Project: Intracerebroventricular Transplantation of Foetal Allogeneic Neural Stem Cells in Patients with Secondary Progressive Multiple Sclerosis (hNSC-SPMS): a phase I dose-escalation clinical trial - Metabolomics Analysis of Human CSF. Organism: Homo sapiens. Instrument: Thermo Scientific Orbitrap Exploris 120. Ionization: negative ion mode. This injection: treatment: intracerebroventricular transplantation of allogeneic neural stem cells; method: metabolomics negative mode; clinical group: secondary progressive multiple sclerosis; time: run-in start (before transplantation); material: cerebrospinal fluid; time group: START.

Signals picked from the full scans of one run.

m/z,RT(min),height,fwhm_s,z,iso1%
128.0046,1.98,7.2e4,4,-,-
207.1058,1.99,1.1e6,2,-,-
305.2156,1.99,8.4e5,1,1,19
147.9465,1.99,5.1e5,10,-,-
125.8991,1.99,2.2e5,9,-,-
253.0753,1.99,2.1e5,1,-,-
91.0220,1.99,2.1e5,3,-,-
216.8304,1.99,1.5e5,6,-,-
445.2960,1.99,1.2e5,1,-,-
136.8619,1.99,9.7e4,7,-,-
316.7266,1.99,7.2e4,3,-,-
307.1551,1.99,6.9e4,1,-,-
136.8632,1.99,4.6e5,8,-,-
337.1843,1.99,1.2e5,2,-,-
332.1739,1.99,1.1e5,2,-,-
310.7333,1.99,1.1e5,5,-,-
191.0563,1.99,7.7e4,2,-,-
161.1003,2.00,7.6e5,10,-,-
212.8347,2.00,4.0e5,5,-,-
150.0019,2.00,3.9e5,2,-,-
312.7311,2.00,2.1e5,5,-,-
114.9363,2.00,1.1e5,3,-,-
239.0233,2.00,1.1e5,2,-,-
105.9549,2.00,8.8e4,8,-,-
158.9103,2.00,6.9e4,5,-,-
149.0608,2.00,1.3e6,2,1,13
397.2265,2.00,1.2e6,1,-,-
123.9021,2.00,8.6e5,11,-,-
257.1758,2.00,3.9e5,2,1,13
149.9447,2.00,2.6e5,9,-,-
407.1872,2.00,2.2e5,2,-,-
383.1429,2.00,1.5e5,1,-,-
425.1097,2.00,1.4e5,1,-,-
237.0440,2.00,1.2e5,1,-,-
573.3294,2.00,8.6e4,2,-,-
269.1758,2.00,8.5e4,7,-,-
330.2916,2.00,7.0e4,7,-,-
199.1340,2.01,5.4e5,3,1,13
214.8329,2.01,4.0e5,6,-,-
421.2267,2.01,3.9e5,1,-,-
120.0316,2.01,2.7e5,21,-,-
66.0098,2.01,8.2e4,78,-,-
225.7958,2.01,9.7e5,9,1,7
441.2528,2.01,4.9e5,1,-,-
178.0769,2.01,4.6e5,1,-,-
284.2676,2.01,1.7e5,11,-,-
238.8774,2.01,1.3e5,3,-,-
127.8973,2.01,1.3e5,11,-,-
207.1058,2.01,1.1e6,4,-,-
318.0360,2.01,7.6e5,1,-,-
355.0107,2.01,6.4e5,1,-,-
275.1141,2.01,5.5e5,2,1,12
319.0338,2.01,5.4e5,1,-,-
261.0983,2.01,4.7e5,1,-,-
364.0413,2.01,3.5e5,1,-,-
378.0569,2.01,3.3e5,1,-,-
354.0126,2.01,3.2e5,1,-,-
321.1195,2.01,3.0e5,2,-,-
329.2882,2.01,2.7e5,9,-,-
380.0326,2.01,2.6e5,1,-,-
365.0394,2.01,2.5e5,1,-,-
379.0549,2.01,2.5e5,1,-,-
415.2338,2.01,1.9e5,1,-,-
431.0322,2.01,1.1e5,3,-,-
282.9948,2.01,9.7e4,2,-,-
302.0050,2.02,3.1e5,1,-,-
403.1970,2.02,3.0e5,1,-,-
409.2362,2.02,2.4e5,1,-,-
336.9825,2.02,2.1e5,1,-,-
303.0025,2.02,2.0e5,1,-,-
313.0421,2.02,1.9e5,2,-,-
236.8792,2.02,1.4e5,4,-,-
389.1818,2.02,1.3e5,1,-,-
269.2122,2.02,1.2e5,12,-,-
160.0377,2.02,1.2e5,16,-,-
227.2017,2.02,1.2e5,14,-,-
211.1339,2.02,9.8e4,3,-,-
722.3522,2.02,9.0e4,1,-,-
343.2125,2.02,1.5e6,1,1,19
179.9858,2.02,6.0e5,1,-,-
708.3487,2.02,5.8e5,1,3,78
445.2961,2.02,2.3e5,1,-,-
256.2363,2.02,1.8e5,23,-,-
181.9828,2.02,1.8e5,1,-,-
463.1129,2.02,1.4e5,10,-,-
303.1815,2.02,9.4e4,4,-,-
71.0139,2.02,9.1e4,10,-,-
843.6594,2.02,8.0e4,8,-,-
255.1602,2.02,6.8e4,5,-,-
307.1947,2.03,6.3e5,2,1,11
335.1174,2.03,4.0e5,1,-,-
236.1055,2.03,1.8e5,1,-,-
358.9932,2.03,1.7e5,2,-,-
291.1602,2.03,1.3e5,2,-,-
397.1586,2.03,9.8e4,1,-,-
482.2546,2.03,7.9e4,4,-,-
780.5673,2.03,7.5e4,9,-,-
337.2056,2.03,1.1e6,1,-,-
300.0257,2.03,5.9e5,2,1,9
237.0440,2.03,4.3e5,1,-,-
259.1191,2.03,3.2e5,1,-,-
285.1708,2.03,2.8e5,2,-,-
335.1353,2.03,2.7e5,3,-,-
152.0353,2.03,1.6e5,3,-,-
854.5916,2.03,1.2e5,6,1,60
435.2514,2.03,1.1e5,1,-,-
802.5967,2.03,1.0e5,5,-,-
524.2996,2.03,8.8e4,2,-,-
455.2674,2.03,8.3e4,4,-,-
872.6940,2.03,8.0e4,7,-,-
316.0744,2.04,4.3e5,1,-,-
226.0248,2.04,3.4e5,1,-,-
302.0592,2.04,3.2e5,1,-,-
167.0201,2.04,2.2e5,1,-,-
847.6263,2.04,2.1e5,6,-,-
655.1592,2.04,1.1e5,10,-,-
430.1818,2.04,8.4e4,6,-,-
187.0976,2.04,6.8e4,2,-,-
277.1445,2.04,5.9e5,1,-,-
270.2075,2.04,5.0e5,1,-,-
427.0325,2.04,3.4e5,2,1,27
805.5796,2.04,3.3e5,9,-,-
136.9669,2.04,1.9e5,9,-,-
391.0558,2.04,1.4e5,2,-,-
138.9651,2.04,8.4e4,10,-,-
251.1139,2.04,7.3e4,9,-,-
175.0764,2.05,2.1e5,2,-,-
433.0120,2.05,1.5e5,3,-,-
525.2013,2.05,1.0e5,5,-,-
509.2610,2.05,7.9e4,4,-,-
381.2316,2.05,6.9e5,1,-,-
417.2106,2.05,6.5e5,1,1,21
270.0785,2.05,3.3e5,1,-,-
191.0714,2.05,1.5e5,4,-,-
471.2607,2.05,7.2e4,1,-,-
163.0765,2.05,9.4e5,2,1,11
429.1801,2.05,4.5e5,7,-,-
316.0745,2.05,3.9e5,1,-,-
357.1227,2.05,3.3e5,8,-,-
366.1635,2.05,2.1e5,6,-,-
821.6090,2.05,9.0e4,7,-,-
850.4910,2.05,7.9e4,5,-,-
454.0514,2.05,7.6e4,2,-,-
242.0384,2.05,6.9e4,2,-,-
255.0546,2.06,1.5e6,1,1,6
215.1653,2.06,1.0e6,1,-,-
365.2647,2.06,9.4e5,7,-,-
804.5761,2.06,7.1e5,8,-,-
357.0138,2.06,6.8e5,2,1,26
407.2655,2.06,4.8e5,7,-,-
383.1747,2.06,4.1e5,7,-,-
167.8367,2.06,3.3e5,9,-,-
227.1653,2.06,3.2e5,2,-,-
335.1352,2.06,3.1e5,1,-,-
311.1173,2.06,2.9e5,7,-,-
317.0726,2.06,2.8e5,2,-,-
469.2829,2.06,2.8e5,3,-,-
283.0495,2.06,2.7e5,2,-,-
831.5953,2.06,2.4e5,8,1,82
256.0541,2.06,2.4e5,1,-,-
869.6108,2.06,2.1e5,7,-,-
227.0219,2.06,1.4e5,1,-,-
411.0013,2.06,1.4e5,1,-,-
276.1176,2.06,1.3e5,2,-,-
276.1133,2.06,1.2e5,2,-,-
796.5450,2.06,8.0e4,3,-,-
371.2260,2.06,7.1e4,5,-,-
413.1662,2.06,7.1e4,1,-,-
412.9984,2.06,6.7e4,2,-,-
180.9568,2.06,5.4e5,10,-,-
329.2333,2.06,1.5e5,1,-,-
211.1273,2.06,1.3e5,5,-,-
285.2072,2.06,1.2e5,6,-,-
871.6255,2.06,1.1e5,5,-,-
265.0933,2.06,1.1e5,2,-,-
167.1077,2.06,1.1e5,2,-,-
291.0159,2.07,7.5e5,1,-,-
305.0315,2.07,7.2e5,1,-,-
352.0331,2.07,6.0e5,2,-,-
378.0532,2.07,4.9e5,2,-,-
354.0305,2.07,2.9e5,2,-,-
177.0557,2.07,2.4e5,2,-,-
355.0282,2.07,2.2e5,1,-,-
269.8894,2.07,2.0e5,8,-,-
390.2949,2.07,1.9e5,9,-,-
98.9068,2.07,1.4e5,4,-,-
397.0608,2.07,1.4e5,1,-,-
820.5641,2.07,1.4e5,6,-,-
171.8318,2.07,1.3e5,5,-,-
418.3255,2.07,1.3e5,7,-,-
447.0640,2.07,9.7e4,4,-,-
191.1077,2.07,8.4e4,3,-,-
118.0159,2.07,8.2e4,5,-,-
744.5537,2.07,7.3e4,4,-,-
401.3021,2.07,9.7e5,1,1,21
793.5795,2.07,9.6e5,12,-,-
229.1809,2.07,6.9e5,1,1,20
778.5603,2.07,5.3e5,8,-,-
846.6211,2.07,4.5e5,8,-,-
868.6073,2.07,3.8e5,7,-,-
